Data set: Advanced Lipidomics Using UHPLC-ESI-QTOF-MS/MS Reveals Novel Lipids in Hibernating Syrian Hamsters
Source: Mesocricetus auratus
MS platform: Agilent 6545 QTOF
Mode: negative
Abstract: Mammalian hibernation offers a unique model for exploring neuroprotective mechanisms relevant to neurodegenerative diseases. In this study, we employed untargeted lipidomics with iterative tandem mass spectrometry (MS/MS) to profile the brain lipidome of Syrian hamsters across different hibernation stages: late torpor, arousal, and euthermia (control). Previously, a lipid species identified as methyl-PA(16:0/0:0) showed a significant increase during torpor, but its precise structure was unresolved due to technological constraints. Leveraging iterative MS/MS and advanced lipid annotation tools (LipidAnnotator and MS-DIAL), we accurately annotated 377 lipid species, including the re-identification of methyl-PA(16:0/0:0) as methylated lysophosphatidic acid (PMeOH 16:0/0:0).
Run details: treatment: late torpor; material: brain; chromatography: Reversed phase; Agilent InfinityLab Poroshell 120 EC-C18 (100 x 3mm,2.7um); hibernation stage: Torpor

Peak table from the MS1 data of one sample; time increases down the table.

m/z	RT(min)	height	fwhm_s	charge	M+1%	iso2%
1094.951	12.02	3.3e3	3	1	70	-
495.441	12.02	2.8e3	20	-	-	-
895.709	12.02	2.2e3	2	-	-	-
1002.751	12.02	2.1e3	2	-	-	-
594.581	12.02	1.9e3	2	-	-	-
690.603	12.02	1.8e3	3	-	-	-
929.665	12.02	1.6e3	2	-	-	-
1136.872	12.02	1.5e3	2	-	-	-
621.473	12.02	5.7e3	22	-	-	-
1056.690	12.02	4.8e3	2	1	60	-
708.581	12.02	4.3e3	2	-	-	-
683.593	12.02	4.3e3	4	1	50	-
1008.694	12.02	3.6e3	3	1	53	-
711.560	12.02	3.3e3	4	1	53	-
974.686	12.02	3.3e3	2	1	43	-
916.617	12.02	2.4e3	2	1	69	-
1066.921	12.02	2.4e3	2	-	-	-
509.456	12.02	2.1e3	33	-	-	-
867.596	12.02	2.1e3	19	-	-	-
656.573	12.02	2.0e3	3	-	-	-
1088.873	12.02	2.0e3	2	-	-	-
890.609	12.02	2.0e3	3	-	-	-
1116.712	12.02	1.9e3	2	-	-	-
734.594	12.02	1.9e3	3	-	-	-
907.661	12.02	1.8e3	8	-	-	-
771.456	12.02	1.7e3	20	-	-	-
676.544	12.02	1.4e3	4	-	-	-
1122.858	12.02	1.4e3	2	-	-	-
711.435	12.02	1.3e3	13	-	-	-
157.122	12.02	1.1e3	4	-	-	-
287.993	12.03	3.2e3	136	-	-	-
984.741	12.03	2.1e3	2	-	-	-
1138.694	12.03	2.0e3	3	-	-	-
948.591	12.03	1.9e3	4	-	-	-
983.675	12.03	1.3e3	4	-	-	-
691.552	12.03	1.2e3	4	-	-	-
843.595	12.03	1.1e3	5	-	-	-
387.025	12.04	7.9e3	5	-	-	-
727.618	12.04	7.6e3	3	1	42	15
964.705	12.04	4.2e3	2	1	52	-
595.541	12.04	3.8e3	24	-	-	-
821.593	12.04	3.6e3	3	-	-	-
754.655	12.04	1.4e3	2	-	-	-
785.612	12.04	1.3e3	2	-	-	-
694.481	12.04	1.0e3	2	-	-	-
457.275	12.04	9.9e2	2	-	-	-
668.575	12.05	8.0e3	2	-	-	-
720.577	12.05	4.7e3	3	1	41	-
938.690	12.05	4.7e3	3	1	50	-
910.659	12.05	3.6e3	3	1	48	-
632.597	12.05	3.3e3	3	-	-	-
822.595	12.05	3.2e3	2	1	71	-
622.476	12.05	2.6e3	16	-	-	-
936.674	12.05	2.5e3	2	1	61	-
606.582	12.05	2.1e3	2	-	-	-
470.277	12.05	2.0e3	6	-	-	-
998.746	12.05	2.0e3	5	-	-	-
447.269	12.05	1.7e3	4	-	-	-
419.238	12.05	1.3e3	4	-	-	-
974.610	12.05	1.0e3	3	-	-	-
746.591	12.06	6.6e3	3	1	42	-
672.570	12.06	5.6e3	2	1	43	-
469.027	12.06	5.1e3	5	-	-	-
642.558	12.06	4.6e3	3	1	57	37
511.016	12.06	4.5e3	5	-	-	-
368.360	12.06	4.2e3	19	-	-	-
866.591	12.06	3.8e3	15	-	-	-
750.586	12.06	3.5e3	2	-	-	-
593.019	12.06	3.3e3	4	-	-	-
1119.714	12.06	3.0e3	3	1	65	-
752.603	12.06	2.8e3	4	-	-	-
674.578	12.06	2.8e3	2	-	-	-
579.523	12.06	2.5e3	3	-	-	-
972.732	12.06	2.0e3	5	1	82	-
696.550	12.06	2.0e3	14	-	-	-
429.013	12.06	1.9e3	4	-	-	-
675.022	12.06	1.8e3	3	-	-	-
116.972	12.06	1.8e3	3	-	-	-
523.472	12.06	1.7e3	35	-	-	-
1201.717	12.06	1.7e3	2	-	-	-
551.027	12.06	1.4e3	2	-	-	-
171.138	12.06	1.3e3	53	-	-	-
305.022	12.07	6.1e3	5	-	-	-
365.266	12.07	5.6e3	277	-	-	-
870.623	12.07	4.6e3	10	-	-	-
337.234	12.07	4.1e3	360	-	-	-
481.425	12.07	4.1e3	34	-	-	-
709.608	12.07	4.1e3	3	-	-	-
347.010	12.07	3.1e3	5	-	-	-
751.601	12.07	2.8e3	6	-	-	-
605.477	12.07	2.4e3	22	1	47	-
593.550	12.07	2.0e3	9	-	-	-
1024.759	12.07	1.8e3	4	1	56	-
441.032	12.07	1.4e3	2	-	-	-
799.012	12.07	1.3e3	2	-	-	-
407.186	12.07	1.3e3	4	-	-	-
1000.737	12.07	4.9e3	3	1	57	-
1038.708	12.08	7.3e3	3	1	62	-
840.692	12.08	7.0e3	5	1	52	19
896.680	12.08	6.9e3	3	1	77	-
1060.686	12.08	4.5e3	2	1	59	-
978.683	12.08	3.6e3	2	1	58	-
900.708	12.08	3.1e3	4	1	45	-
693.479	12.08	1.9e3	54	-	-	-
288.029	12.08	1.8e3	37	-	-	-
894.608	12.08	1.7e3	4	-	-	-
537.487	12.08	1.7e3	46	-	-	-
710.566	12.08	1.6e3	21	-	-	-
904.697	12.08	1.5e3	3	-	-	-
731.582	12.09	7.9e3	3	1	45	-
718.634	12.09	7.6e3	3	1	50	-
974.660	12.09	4.1e3	3	1	73	41
1572.274	12.09	3.7e3	2	1	92	-
695.546	12.09	3.6e3	22	-	-	-
730.576	12.09	2.9e3	3	-	-	-
986.756	12.09	2.8e3	3	1	74	-
1026.755	12.09	2.6e3	3	1	56	-
1003.603	12.09	2.5e3	5	1	39	-
960.737	12.09	2.2e3	2	-	-	-
1034.778	12.09	1.7e3	2	-	-	-
639.563	12.09	1.6e3	11	-	-	-
946.718	12.09	1.4e3	2	-	-	-
1076.715	12.09	1.2e3	2	-	-	-
841.569	12.09	1.2e3	3	-	-	-
994.716	12.10	3.9e3	3	1	67	-
966.687	12.10	3.4e3	4	1	66	-
687.556	12.10	3.1e3	4	1	44	-
817.641	12.10	3.0e3	3	1	54	-
944.701	12.10	2.1e3	2	-	-	-
812.613	12.10	1.8e3	3	-	-	-
1012.672	12.10	1.6e3	2	-	-	-
611.525	12.10	1.5e3	3	-	-	-
1110.948	12.11	6.6e3	3	1	69	28
1654.360	12.11	6.2e3	2	1	114	60
1028.767	12.11	5.7e3	3	1	70	-
1104.869	12.11	5.1e3	3	1	80	46
946.620	12.11	4.9e3	5	1	67	-
1118.884	12.11	4.8e3	3	1	76	44
1152.868	12.11	4.4e3	3	1	70	-
906.603	12.11	4.2e3	3	1	46	101
1138.852	12.11	4.2e3	2	1	77	49
1082.917	12.11	4.1e3	3	1	82	-
1610.290	12.11	3.7e3	2	1	106	51
1132.900	12.11	3.6e3	2	1	66	-
1166.883	12.11	3.2e3	2	1	75	-
984.669	12.11	2.6e3	3	1	69	-
918.691	12.11	2.2e3	3	-	-	-
1132.707	12.11	2.2e3	3	1	67	-
786.602	12.11	1.9e3	3	-	-	-
945.661	12.11	1.8e3	3	-	-	-
843.657	12.11	1.8e3	2	-	-	-
799.625	12.11	1.6e3	3	-	-	-
1124.837	12.11	1.5e3	2	-	-	-
868.606	12.11	1.4e3	10	-	-	-
902.696	12.11	1.2e3	2	-	-	-
992.766	12.11	1.1e3	2	-	-	-
926.708	12.12	4.5e3	3	1	51	-
1054.783	12.12	2.8e3	2	-	-	-
557.492	12.12	2.0e3	3	-	-	-
1026.660	12.12	1.5e3	3	-	-	-
923.664	12.12	1.4e3	2	-	-	-
1174.695	12.12	1.0e3	2	-	-	-
1066.677	12.12	1.0e3	2	-	-	-
1154.689	12.12	4.3e3	4	1	61	-
1002.599	12.12	3.9e3	5	-	-	-
1196.677	12.12	3.4e3	4	1	56	-
976.736	12.12	3.4e3	2	1	55	-
319.230	12.12	3.2e3	210	-	-	-
1114.673	12.12	1.3e3	3	-	-	-
711.436	12.12	1.0e3	3	-	-	-
221.153	12.12	9.5e2	6	-	-	-
845.611	12.13	3.1e3	14	-	-	-
983.017	12.13	2.8e3	4	-	-	-
1084.602	12.13	2.1e3	5	-	-	-
1278.679	12.13	1.7e3	4	1	62	-
292.202	12.13	1.6e3	51	-	-	-
551.503	12.13	1.6e3	40	-	-	-
1028.618	12.13	1.4e3	4	-	-	-
1002.752	12.13	1.3e3	2	-	-	-
1166.605	12.13	1.1e3	4	-	-	-
312.298	12.13	1.0e3	4	-	-	-
305.214	12.14	5.8e3	384	1	20	-
449.327	12.14	5.4e3	278	-	-	-
631.506	12.14	5.2e3	2	1	46	50
884.717	12.14	4.0e3	3	1	64	-
734.629	12.14	2.2e3	3	1	61	-
493.338	12.14	1.8e3	33	-	-	-
389.290	12.14	1.7e3	30	-	-	-
809.584	12.14	1.7e3	15	1	53	-
482.428	12.14	1.4e3	36	-	-	-
785.620	12.14	1.3e3	3	-	-	-
725.451	12.14	1.0e3	7	-	-	-
861.678	12.15	5.6e3	3	-	-	-
293.176	12.15	5.2e3	395	1	23	-
834.658	12.15	4.8e3	2	1	49	47
798.681	12.15	4.1e3	3	1	48	-
596.541	12.15	1.8e3	23	-	-	-
185.154	12.15	1.5e3	89	-	-	-
948.598	12.15	1.4e3	14	1	62	-
744.624	12.15	1.4e3	2	-	-	-
841.609	12.15	1.3e3	2	-	-	-
914.685	12.15	1.2e3	2	-	-	-
366.269	12.15	1.1e3	9	-	-	-
637.416	12.15	9.8e2	11	-	-	-
417.321	12.16	4.3e3	5	1	37	-
695.635	12.16	3.9e3	3	1	33	-
1004.767	12.16	3.5e3	3	1	73	-
836.695	12.16	2.6e3	3	1	53	-
899.695	12.16	2.1e3	2	-	-	-
309.279	12.16	2.0e3	6	-	-	-
768.669	12.16	1.9e3	3	1	54	-
771.644	12.16	1.8e3	3	-	-	-
984.741	12.16	1.6e3	3	-	-	-
877.785	12.16	1.1e3	2	-	-	-
970.668	12.17	2.4e3	2	1	85	-
942.634	12.17	2.1e3	3	1	60	-
415.306	12.17	1.9e3	2	-	-	-
1030.780	12.17	1.5e3	5	-	-	-
1062.017	12.17	1.5e3	281	-	-	-
978.723	12.17	1.4e3	2	-	-	-
253.082	12.17	9.9e2	3	-	-	-
890.611	12.17	9.8e2	2	-	-	-
907.656	12.17	9.5e2	5	-	-	-
741.635	12.17	9.5e2	3	-	-	-
1034.709	12.17	7.8e3	3	1	57	23
924.674	12.17	7.0e3	3	1	57	-
1056.690	12.17	3.8e3	2	1	59	-
981.771	12.17	3.2e3	2	-	-	-
974.689	12.17	2.0e3	4	1	59	-
1180.681	12.17	1.9e3	2	-	-	-
1138.693	12.17	1.7e3	2	-	-	-
893.610	12.17	1.3e3	10	-	-	-
700.599	12.17	1.2e3	2	-	-	-
712.637	12.18	7.3e3	4	1	39	-
698.630	12.18	7.1e3	3	1	43	-
726.540	12.18	4.5e3	3	1	51	104
664.623	12.18	3.3e3	5	1	47	-
924.805	12.18	3.2e3	4	1	53	-
736.644	12.18	2.8e3	4	1	60	-
701.603	12.18	2.7e3	4	-	-	-
130.943	12.18	2.6e3	3	-	-	-
738.655	12.18	2.6e3	4	1	46	-
958.789	12.18	2.3e3	3	1	63	-
871.627	12.18	1.8e3	10	-	-	-
986.820	12.18	1.8e3	3	1	63	-
1116.709	12.18	1.4e3	2	-	-	-
855.656	12.18	1.1e3	2	-	-	-
734.591	12.19	7.2e3	3	1	55	-
620.598	12.19	4.8e3	3	1	44	-
650.609	12.19	4.5e3	3	-	-	-
158.974	12.19	4.1e3	5	-	-	-
1006.782	12.19	2.9e3	4	1	71	-
938.821	12.19	2.7e3	4	1	68	-
746.641	12.19	2.4e3	4	1	51	-
1012.770	12.19	2.3e3	3	1	60	-
702.606	12.19	2.1e3	3	-	-	-
752.555	12.19	1.4e3	2	-	-	-
720.606	12.19	1.2e3	4	-	-	-
720.648	12.19	1.2e3	2	-	-	-
688.596	12.19	1.0e3	2	-	-	-
972.806	12.20	2.5e3	3	1	69	39
713.607	12.20	2.2e3	3	1	52	-
745.631	12.20	2.0e3	6	-	-	-
674.585	12.20	1.7e3	3	-	-	-
715.616	12.20	1.7e3	6	-	-	-
786.627	12.20	1.1e3	2	-	-	-
739.625	12.20	9.7e2	2	-	-	-
793.655	12.21	3.8e3	4	1	53	-
914.727	12.21	2.4e3	5	1	79	-
704.621	12.21	2.3e3	5	1	55	-
742.653	12.21	1.6e3	4	-	-	-
1011.762	12.21	1.4e3	3	-	-	-
992.698	12.22	7.7e3	3	1	56	23
1156.704	12.22	4.5e3	3	1	64	-
1198.692	12.22	3.6e3	3	1	56	-
1280.695	12.22	2.3e3	3	1	68	-
1106.883	12.22	1.9e3	3	1	84	-
946.672	12.22	1.9e3	3	-	-	-
1134.722	12.22	1.8e3	3	1	55	-
1112.963	12.22	1.7e3	2	1	69	-
917.704	12.22	1.7e3	5	1	85	-
909.643	12.22	1.6e3	7	-	-	-
1120.898	12.22	1.4e3	2	-	-	-
1176.710	12.22	1.3e3	2	-	-	-
986.689	12.22	1.3e3	5	-	-	-
1362.698	12.22	1.2e3	2	-	-	-
986.754	12.22	1.1e3	2	-	-	-
988.675	12.22	5.0e3	3	1	64	-
732.650	12.22	4.9e3	3	1	42	-
860.658	12.22	4.4e3	3	1	58	-
960.643	12.22	4.0e3	3	1	78	33
826.632	12.22	3.7e3	4	1	48	-
908.625	12.22	2.4e3	3	-	-	-
910.621	12.22	2.1e3	3	-	-	-
960.738	12.22	2.0e3	2	-	-	-
911.641	12.22	1.8e3	4	1	64	-
913.661	12.22	1.4e3	2	-	-	-
1084.932	12.22	1.3e3	2	-	-	-
1154.882	12.22	1.2e3	2	-	-	-
900.714	12.23	8.0e3	3	1	61	-
555.513	12.23	5.2e3	3	1	48	-
800.616	12.23	5.1e3	4	1	58	-
982.716	12.23	3.8e3	3	1	64	-
796.623	12.23	3.3e3	4	1	54	-
885.628	12.23	2.5e3	3	-	-	-
652.597	12.23	2.3e3	4	-	-	-
882.619	12.23	1.7e3	4	1	56	-
922.693	12.23	1.6e3	2	-	-	-
1064.720	12.23	1.6e3	2	-	-	-
607.565	12.23	1.4e3	16	-	-	-
1126.851	12.23	1.2e3	2	-	-	-
770.606	12.24	6.9e3	4	1	52	-
833.628	12.24	3.7e3	4	-	-	-
852.609	12.24	2.0e3	5	1	63	-
689.572	12.24	1.7e3	7	1	60	-
988.772	12.25	3.7e3	3	1	71	-
1110.771	12.25	2.4e3	2	1	64	-
883.686	12.25	1.6e3	3	1	76	-
1014.786	12.25	1.3e3	5	-	-	-
1031.779	12.25	1.2e3	2	-	-	-
1026.774	12.26	2.7e3	4	1	67	-
1052.787	12.26	1.8e3	3	1	59	-
579.534	12.26	1.7e3	23	-	-	-
1048.757	12.26	1.2e3	2	-	-	-
409.404	12.27	5.7e3	34	1	37	-
1054.784	12.27	4.5e3	3	1	69	50
898.734	12.27	3.7e3	3	1	60	-
581.530	12.27	1.2e3	3	-	-	-
720.592	12.27	1.0e3	2	-	-	-
926.690	12.27	8.0e3	3	1	56	49
938.757	12.27	4.4e3	3	1	66	20
1036.724	12.27	4.2e3	3	1	71	31
972.680	12.27	2.5e3	2	1	69	-
944.648	12.27	2.1e3	2	1	54	-
1058.705	12.27	2.0e3	3	1	80	-
894.621	12.27	1.6e3	3	-	-	-
669.569	12.27	1.4e3	3	-	-	-
976.703	12.27	1.0e3	2	-	-	-
1010.702	12.27	1.0e3	4	-	-	-
902.685	12.28	6.3e3	5	-	-	-
899.682	12.28	2.7e3	5	-	-	-
984.687	12.28	2.5e3	5	1	57	-
990.787	12.28	2.5e3	4	1	66	-
733.599	12.28	1.0e3	6	-	-	-
623.572	12.29	6.1e3	32	-	-	-
648.629	12.29	3.4e3	3	1	50	-
626.359	12.29	3.3e3	4	1	50	-
157.122	12.29	1.3e3	132	-	-	-
1066.690	12.29	1.2e3	5	1	65	-
695.582	12.30	4.8e3	4	-	-	-
715.588	12.30	4.5e3	4	1	54	-
780.588	12.30	4.0e3	65	1	61	-
736.607	12.30	2.2e3	3	-	-	-
860.673	12.30	2.2e3	3	1	64	-
887.696	12.30	1.5e3	4	-	-	-
754.568	12.30	1.2e3	63	-	-	-
660.591	12.30	9.9e2	2	-	-	-
728.559	12.30	9.8e2	2	-	-	-
884.717	12.31	3.6e3	3	1	60	-
658.590	12.31	2.2e3	3	-	-	-
755.651	12.31	1.9e3	4	-	-	-
824.695	12.31	1.2e3	2	-	-	-
633.458	12.31	1.1e3	41	-	-	-
705.576	12.31	1.1e3	10	-	-	-
130.943	12.31	9.5e2	37	-	-	-
752.676	12.32	4.2e3	3	1	54	-
1086.771	12.32	2.1e3	2	1	67	-
642.581	12.32	1.7e3	5	1	42	-
721.597	12.32	1.1e3	5	-	-	-
353.201	12.32	9.7e2	6	-	-	-
954.751	12.32	6.3e3	3	1	57	-
696.606	12.32	5.7e3	2	-	-	-
1030.783	12.32	4.6e3	3	1	72	-
774.622	12.32	4.1e3	3	-	-	-
660.629	12.32	1.6e3	3	1	56	-
820.612	12.32	9.5e2	2	-	-	-
724.640	12.33	7.9e3	3	1	44	-
670.590	12.33	6.3e3	3	1	58	49
748.606	12.33	6.0e3	3	1	42	11
727.620	12.33	5.2e3	3	1	54	-
729.635	12.33	4.7e3	3	1	58	-
700.601	12.33	4.2e3	3	1	53	-
895.702	12.33	3.9e3	3	1	69	-
702.612	12.33	3.5e3	3	1	44	-
780.634	12.33	3.1e3	4	1	49	-
652.617	12.33	2.8e3	4	1	62	-
634.613	12.33	1.9e3	3	-	-	-
880.721	12.33	1.5e3	4	-	-	-
688.602	12.33	1.1e3	4	-	-	-
794.598	12.33	9.7e2	3	-	-	-
981.771	12.34	3.1e3	3	1	81	-
734.665	12.34	2.3e3	4	1	43	-
759.643	12.34	1.6e3	4	-	-	-
732.626	12.34	1.5e3	4	-	-	-
1012.772	12.35	4.7e3	3	1	70	-
878.685	12.35	3.4e3	3	1	50	42
902.728	12.35	2.9e3	2	1	69	-
905.703	12.35	1.6e3	3	1	55	-
205.159	12.35	1.3e3	90	-	-	-
871.687	12.35	1.2e3	4	-	-	-
